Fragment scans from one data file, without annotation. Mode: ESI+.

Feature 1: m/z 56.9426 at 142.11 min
m/z        norm. int.
=====================
56.9414    1000
41.0376    123

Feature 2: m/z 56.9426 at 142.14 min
m/z        norm. int.
=====================
56.9431    1000
43.0408    185

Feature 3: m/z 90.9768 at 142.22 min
m/z        norm. int.
=====================
72.9369    147
65.0390    1000
63.0823    12
55.9337    46

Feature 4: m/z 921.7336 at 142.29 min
m/z        norm. int.
=====================
921.7293   1000
912.4572   10
789.9831   24
639.5070   8
566.8929   8
393.7499   13
89.0014    7

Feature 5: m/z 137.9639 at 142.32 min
m/z        norm. int.
=====================
109.0990   36
109.0536   841
81.9603    145
81.9377    140
65.0081    35
64.9780    1000
51.9394    221
42.0335    720

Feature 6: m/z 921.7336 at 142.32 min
m/z        norm. int.
=====================
921.7275   1000
789.9891   11
756.9955   8
677.9764   10
357.9141   10
349.9715   11
268.9831   11
226.9538   8

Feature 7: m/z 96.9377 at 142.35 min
m/z        norm. int.
=====================
69.0186    26
68.9820    1000
64.9777    362
57.0351    41
55.9803    17
55.9460    410
46.9865    179
43.0197    601

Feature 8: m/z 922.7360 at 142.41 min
m/z        norm. int.
=====================
922.7338   1000
790.9918   11
754.0400   16
611.4515   11
577.5006   8
229.9169   13
226.9498   8
167.9407   13
95.0080    16
40.9606    20

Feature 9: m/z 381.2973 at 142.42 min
m/z        norm. int.
=====================
381.2988   1000
350.2363   117
312.7996   145
285.1796   187
173.0932   114
161.0896   128
151.0720   165
115.0373   194
90.9764    361
64.9750    150

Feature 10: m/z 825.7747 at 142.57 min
m/z        norm. int.
=====================
825.7758   91
580.5342   54
553.5093   115
552.5044   1000
551.5029   502
524.4717   65
523.4799   37
418.9050   40
239.2314   40
57.0697    73

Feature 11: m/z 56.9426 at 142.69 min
m/z        norm. int.
=====================
56.9427    1000
41.0376    20

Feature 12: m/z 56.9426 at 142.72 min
m/z        norm. int.
=====================
57.1628    35
57.0528    57
56.9643    47
56.9429    429
56.1420    14
56.0849    10
56.0506    241
55.9677    11
55.9350    1000

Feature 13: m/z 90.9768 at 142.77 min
m/z        norm. int.
=====================
72.9353    172
65.0380    1000
51.0239    297
44.0503    524

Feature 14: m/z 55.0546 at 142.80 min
m/z        norm. int.
=====================
54.9447    1000
53.9616    48
53.9383    780

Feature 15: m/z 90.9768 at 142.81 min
m/z        norm. int.
=====================
72.9754    11
72.9362    292
65.0392    1000
63.0220    67
51.0221    200
45.9787    88

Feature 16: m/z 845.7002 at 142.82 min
m/z        norm. int.
=====================
845.6957   1000
777.5007   25
700.1715   21
683.4176   28
659.4932   21
573.2823   29
513.9045   33
506.8852   63
505.3733   79
362.9238   54

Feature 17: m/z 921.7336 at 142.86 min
m/z        norm. int.
=====================
922.0101   1000
921.8991   6
921.7300   373
920.7284   7

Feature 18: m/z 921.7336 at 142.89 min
m/z        norm. int.
=====================
921.7304   1000
565.9658   15
517.9588   14
429.3758   13

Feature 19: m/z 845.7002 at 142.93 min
m/z        norm. int.
=====================
845.6987   1000
795.4458   58
777.7554   23
777.0891   30
733.1077   43
714.8673   44
709.8384   39
352.8920   28
226.9480   30
86.0963    53

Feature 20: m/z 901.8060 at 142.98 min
m/z        norm. int.
=====================
901.8034   463
884.7791   167
628.5324   89
605.5422   39
604.5386   450
603.5313   389
602.5198   1000
601.5177   354
600.5027   146
576.4987   62

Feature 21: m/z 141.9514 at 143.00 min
m/z        norm. int.
=====================
109.9660   14
100.9289   65
97.9678    70
96.9378    142
85.9278    35
67.9345    213
56.9430    1000
55.0552    40
52.9474    40
51.9402    120

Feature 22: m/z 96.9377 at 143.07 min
m/z        norm. int.
=====================
65.0243    30
64.9780    1000
56.0490    186
55.9447    408
53.0633    29
53.0368    488
46.9876    181

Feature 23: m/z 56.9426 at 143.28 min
m/z        norm. int.
=====================
56.9421    1000
40.0272    200

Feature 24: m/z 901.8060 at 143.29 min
m/z        norm. int.
=====================
901.8012   679
884.7741   178
628.5323   255
627.5377   97
604.5363   662
603.5311   392
602.5208   1000
601.5164   472
600.5037   104
576.5050   124

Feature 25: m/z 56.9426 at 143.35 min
m/z        norm. int.
=====================
42.0342    707
41.0394    1000

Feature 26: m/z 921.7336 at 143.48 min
m/z        norm. int.
=====================
921.7308   1000
917.9313   19
677.9639   20
226.9491   30

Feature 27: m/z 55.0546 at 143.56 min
m/z        norm. int.
=====================
42.0215    1000

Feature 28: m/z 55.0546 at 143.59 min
m/z        norm. int.
=====================
54.9677    30
54.9373    1000
53.9393    297

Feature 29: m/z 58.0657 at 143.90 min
m/z        norm. int.
=====================
58.0647    1000
43.0423    180
42.0344    714

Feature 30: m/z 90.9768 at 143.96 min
m/z        norm. int.
=====================
73.9372    122
65.0677    13
65.0392    1000
44.0496    153

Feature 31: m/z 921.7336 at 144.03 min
m/z        norm. int.
=====================
921.7278   1000
651.8087   12

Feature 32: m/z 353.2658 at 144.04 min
m/z        norm. int.
=====================
353.2658   1000
321.1190   116
267.0438   177
220.9582   186
212.1577   164
181.0281   106
80.9469    340
73.0851    264
72.0813    712
64.9777    173

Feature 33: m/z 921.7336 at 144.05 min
m/z        norm. int.
=====================
921.7286   1000
89.0198    12

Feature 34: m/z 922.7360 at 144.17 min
m/z        norm. int.
=====================
922.7341   1000
920.1545   11
855.7745   11
855.7434   12
789.9855   14
465.1656   13
446.8970   16
437.8622   12
356.9195   11
226.9446   22

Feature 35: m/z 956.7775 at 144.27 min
m/z        norm. int.
=====================
956.7734   1000
893.1213   11
889.6830   14
674.4925   16
645.1297   13
556.7908   15
226.9450   44
100.1109   23
74.0965    554
43.0190    15

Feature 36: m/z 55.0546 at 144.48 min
m/z        norm. int.
=====================
53.0375    1000

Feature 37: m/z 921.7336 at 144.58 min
m/z        norm. int.
=====================
921.7310   1000
226.9494   22
158.9628   9

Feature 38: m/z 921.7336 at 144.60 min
m/z        norm. int.
=====================
921.7293   1000
316.8724   11
294.9288   11
254.9416   8
127.9389   20

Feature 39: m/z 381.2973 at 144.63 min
m/z        norm. int.
=====================
381.2957   1000
354.0477   77
317.2033   76
313.1834   81
302.1315   59
281.0944   88
170.0873   93
90.9753    64
73.0393    115
61.0395    116

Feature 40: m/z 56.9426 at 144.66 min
m/z        norm. int.
=====================
57.0469    93
56.9419    422
56.0491    237
55.9346    1000

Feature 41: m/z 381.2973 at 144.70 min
m/z        norm. int.
=====================
381.2923   1000
318.8167   224
309.1714   132
275.8240   170
263.0675   158
260.7919   173
174.9754   301
135.0406   208
109.1002   106
90.9762    280

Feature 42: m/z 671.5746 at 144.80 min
m/z        norm. int.
=====================
671.5731   1000
655.3565   16
441.2946   12
381.2941   16
369.3391   10
343.9337   11
303.2277   213
261.2592   11
215.1781   8
83.0858    10

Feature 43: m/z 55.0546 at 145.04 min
m/z        norm. int.
=====================
53.0388    1000

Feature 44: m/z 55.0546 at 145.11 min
m/z        norm. int.
=====================
54.9369    565
54.0301    31
53.9393    1000

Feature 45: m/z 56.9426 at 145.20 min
m/z        norm. int.
=====================
56.9417    1000
41.0404    172
41.0269    208

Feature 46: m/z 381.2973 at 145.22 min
m/z        norm. int.
=====================
381.2941   1000
349.1208   31
323.9097   58
312.9247   46
308.8725   109
307.1516   79
252.9405   42
245.0773   53
204.8795   43
89.0594    132

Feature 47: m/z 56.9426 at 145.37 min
m/z        norm. int.
=====================
56.9426    1000
55.0441    171
54.9374    412

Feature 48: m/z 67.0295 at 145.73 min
m/z        norm. int.
=====================
67.0283    717
51.0234    118
40.0617    72
40.0192    1000

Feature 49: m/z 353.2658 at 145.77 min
m/z        norm. int.
=====================
353.2608   289
321.1987   226
310.3501   76
274.0736   177
251.1615   85
182.9714   367
123.0383   211
115.0844   436
90.9762    1000
73.0408    290

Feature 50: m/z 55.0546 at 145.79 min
m/z        norm. int.
=====================
40.0306    1000

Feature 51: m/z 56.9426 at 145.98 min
m/z        norm. int.
=====================
56.9422    1000
42.0337    264

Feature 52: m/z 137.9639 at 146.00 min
m/z        norm. int.
=====================
120.0380   117
109.1135   34
109.0738   1000
81.9367    809
69.0318    158

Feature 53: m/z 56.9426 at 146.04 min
m/z        norm. int.
=====================
56.9655    173
56.9424    467
56.6420    17
56.0490    64
55.9645    12
55.9347    1000

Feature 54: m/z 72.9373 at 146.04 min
m/z        norm. int.
=====================
72.9364    808
56.2696    12
56.0920    10
55.9347    511
46.0658    137
45.0332    92
44.0502    1000
42.0348    268

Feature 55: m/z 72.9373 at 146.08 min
m/z        norm. int.
=====================
72.9371    879
57.0584    78
56.1600    27
56.0509    105
55.9344    632
48.0613    19
44.0501    1000
44.0127    81
43.2794    19
42.0342    96

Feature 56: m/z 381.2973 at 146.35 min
m/z        norm. int.
=====================
381.2957   1000
261.0578   104
257.1714   56
232.8155   76
221.0247   41
179.1064   86
176.9757   24
173.0951   40
90.9755    112
73.0395    41

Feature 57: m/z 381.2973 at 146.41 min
m/z        norm. int.
=====================
381.2946   1000
349.2300   306
273.2496   131
233.0173   169
158.9592   144
117.0896   211
90.9763    199
83.0827    188
73.0386    159
64.9774    195

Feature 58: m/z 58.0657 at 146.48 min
m/z        norm. int.
=====================
58.0651    868
43.0423    488
42.0349    1000

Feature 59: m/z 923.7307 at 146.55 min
m/z        norm. int.
=====================
923.7334   86
856.7404   168
855.7379   1000
787.6976   20
719.8055   31
663.6862   27
573.4828   22
268.2802   27
90.0907    62
67.0524    26

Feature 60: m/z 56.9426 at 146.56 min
m/z        norm. int.
=====================
56.9416    1000
42.0355    249

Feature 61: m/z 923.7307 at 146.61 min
m/z        norm. int.
=====================
923.7283   57
856.7441   234
855.7401   1000
788.9199   50
719.8625   32
694.8120   28
573.4817   32
247.1277   28
226.9445   26
90.0916    59

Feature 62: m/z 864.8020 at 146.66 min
m/z        norm. int.
=====================
864.8026   1000
704.8715   102
694.7059   104
628.2610   113
592.8152   333
524.7908   251
388.8722   222
289.1800   109
250.0901   98
90.9763    153

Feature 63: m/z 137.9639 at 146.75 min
m/z        norm. int.
=====================
122.0611   241
118.0234   448
81.9369    1000
79.0532    125
67.0403    493
52.9726    19
52.9480    399
51.9388    355

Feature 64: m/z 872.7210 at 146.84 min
m/z        norm. int.
=====================
872.7168   1000
804.9256   6
804.5519   26
736.7444   6
668.9548   12
576.4999   10
574.4985   6
411.1906   15
321.2442   6
312.8927   14

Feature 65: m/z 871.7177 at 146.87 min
m/z        norm. int.
=====================
871.7146   1000
804.5492   11
799.7512   7
529.5046   5
453.3293   5
310.9218   6

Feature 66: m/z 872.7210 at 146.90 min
m/z        norm. int.
=====================
872.7157   1000
804.5476   20
770.7793   5
763.6801   14
599.4861   6
439.8579   10
424.8909   9
222.9304   7

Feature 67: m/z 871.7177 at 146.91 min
m/z        norm. int.
=====================
871.7139   1000
735.3492   7
431.3732   9

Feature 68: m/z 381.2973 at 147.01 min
m/z        norm. int.
=====================
381.2940   1000
295.0676   162
269.0471   102
175.1025   113
147.0755   122
146.9079   185
90.9727    112
71.0876    429
64.9754    119
61.0404    270

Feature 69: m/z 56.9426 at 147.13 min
m/z        norm. int.
=====================
56.9685    14
56.9410    460
56.0494    304
55.9345    1000

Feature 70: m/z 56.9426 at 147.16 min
m/z        norm. int.
=====================
56.9415    1000
41.0259    211

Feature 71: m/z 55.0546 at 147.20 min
m/z        norm. int.
=====================
54.9380    1000
53.9387    334

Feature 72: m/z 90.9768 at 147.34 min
m/z        norm. int.
=====================
72.0805    642
65.0684    18
65.0390    1000
44.0504    220

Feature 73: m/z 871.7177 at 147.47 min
m/z        norm. int.
=====================
871.7124   1000
804.5673   8
599.4871   5
429.3678   9

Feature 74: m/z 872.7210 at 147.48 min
m/z        norm. int.
=====================
872.7155   1000
855.7252   11
804.5634   31
804.4992   12
629.8532   11
610.7888   16
608.8093   12
299.1385   9
245.2186   13
226.9456   17

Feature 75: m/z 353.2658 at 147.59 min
m/z        norm. int.
=====================
353.2656   1000
335.1878   401
263.0750   77
216.8821   185
172.1034   242
168.0204   225
141.1246   348
90.9768    81
73.0382    699
72.0813    717

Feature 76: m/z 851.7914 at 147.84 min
m/z        norm. int.
=====================
851.7877   250
580.5394   36
579.5295   58
578.5204   1000
577.5173   359
552.5054   482
551.5001   224
550.4887   148
83.0850    44
57.0698    43

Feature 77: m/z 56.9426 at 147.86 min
m/z        norm. int.
=====================
56.9639    120
56.9422    162
56.4497    14
56.0484    122
55.9350    1000

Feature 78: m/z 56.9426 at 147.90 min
m/z        norm. int.
=====================
56.9644    26
56.9424    198
56.0497    245
55.9648    9
55.9352    1000

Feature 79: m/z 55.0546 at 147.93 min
m/z        norm. int.
=====================
54.9391    130
53.9592    37
53.9392    1000

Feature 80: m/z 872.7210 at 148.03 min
m/z        norm. int.
=====================
872.7188   1000
855.7187   21
840.9888   31
831.1361   18
805.5554   56
804.9040   40
804.5428   78
634.8782   17
602.5121   25
387.9883   20

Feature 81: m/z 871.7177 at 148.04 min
m/z        norm. int.
=====================
871.7123   1000
869.7976   12
837.4954   12
804.5607   23
735.7606   12
599.5029   11
575.4994   12
394.6808   9
226.9512   19
90.9788    21

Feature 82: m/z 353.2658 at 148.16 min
m/z        norm. int.
=====================
353.2640   1000
321.1701   70
277.1394   229
269.1022   226
263.0757   77
208.9264   222
207.0258   96
127.1050   67
90.9756    304
80.9467    472

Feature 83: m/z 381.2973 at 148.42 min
m/z        norm. int.
=====================
381.2932   1000
313.8792   398
309.3284   192
176.9185   155
156.9879   171
146.9077   237
132.0860   404
95.0846    332
90.9760    454
64.9776    227

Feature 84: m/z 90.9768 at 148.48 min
m/z        norm. int.
=====================
72.0813    746
65.0378    1000
45.0526    400
44.0123    17
43.9835    417

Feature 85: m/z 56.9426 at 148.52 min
m/z        norm. int.
=====================
56.9423    1000
42.0349    232

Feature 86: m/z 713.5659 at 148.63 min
m/z        norm. int.
=====================
713.5748   1000
645.9313   54
599.8611   91
576.9844   40
442.8544   89
431.8545   94
357.1421   68
356.9037   195
278.7133   228
226.9532   154

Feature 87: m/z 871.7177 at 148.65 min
m/z        norm. int.
=====================
871.7122   1000
853.0224   48
804.5438   97
746.1255   28
610.5049   27
598.7596   22
551.4991   52
543.4311   30
498.8975   108
226.9515   36

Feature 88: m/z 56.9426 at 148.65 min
m/z        norm. int.
=====================
56.9649    59
56.9422    195
56.0493    266
55.9670    12
55.9345    1000

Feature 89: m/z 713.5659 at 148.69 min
m/z        norm. int.
=====================
713.5745   1000
603.7249   189
576.9596   181
540.4691   284
536.9941   165
524.8502   199
509.8637   252
414.8705   148
306.8984   222
227.9505   365

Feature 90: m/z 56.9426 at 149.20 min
m/z        norm. int.
=====================
57.0730    19
56.9921    10
56.9641    296
56.9430    565
56.0498    325
55.9347    1000

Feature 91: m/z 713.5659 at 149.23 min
m/z        norm. int.
=====================
713.5686   1000
594.1464   47
574.1414   33
539.0387   84
431.7811   116
381.3054   70
372.9184   163
345.2419   160
286.9000   55
226.9502   440

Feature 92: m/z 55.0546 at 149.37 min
m/z        norm. int.
=====================
51.2081    1000

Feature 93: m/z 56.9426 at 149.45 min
m/z        norm. int.
=====================
56.9427    1000
55.0295    75

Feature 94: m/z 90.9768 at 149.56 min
m/z        norm. int.
=====================
73.9367    304
72.0795    29
71.9284    188
65.0390    1000
62.9627    47
46.9862    82
45.9789    237

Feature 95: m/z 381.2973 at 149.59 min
m/z        norm. int.
=====================
381.2986   1000
349.1547   101
313.1897   223
223.0942   82
183.0602   144
163.0757   81
108.0514   172
95.0837    185
90.9795    205
73.0414    264

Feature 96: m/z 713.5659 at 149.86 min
m/z        norm. int.
=====================
649.4299   303
502.3587   119
442.8681   402
373.8911   211
372.8300   260
362.9285   1000
241.2373   986
226.9500   645
173.9363   245
165.0880   468

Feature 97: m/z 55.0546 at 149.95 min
m/z        norm. int.
=====================
53.0611    29
53.0370    1000
51.0241    59
42.0206    750

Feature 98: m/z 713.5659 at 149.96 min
m/z        norm. int.
=====================
713.5765   1000
689.3373   832
634.9594   292
600.1633   432
576.7224   188
566.0870   398
345.2383   504
226.9480   494
158.9636   812
46.0644    500

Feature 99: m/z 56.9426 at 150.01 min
m/z        norm. int.
=====================
56.9424    1000
42.0332    283
41.0396    483
41.0273    967

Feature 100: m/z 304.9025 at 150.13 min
m/z        norm. int.
=====================
214.8730   147
212.2349   192
198.8752   421
184.8923   138
168.8665   1000
164.8702   179
154.8858   184
96.9368    333
90.9764    733
82.9595    210

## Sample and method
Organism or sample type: Homo sapiens
Instrument: 6545 Q-TOF LC/MS
Dataset: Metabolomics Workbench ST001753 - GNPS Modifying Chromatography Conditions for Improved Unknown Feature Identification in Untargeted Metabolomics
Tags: GNPS
Repository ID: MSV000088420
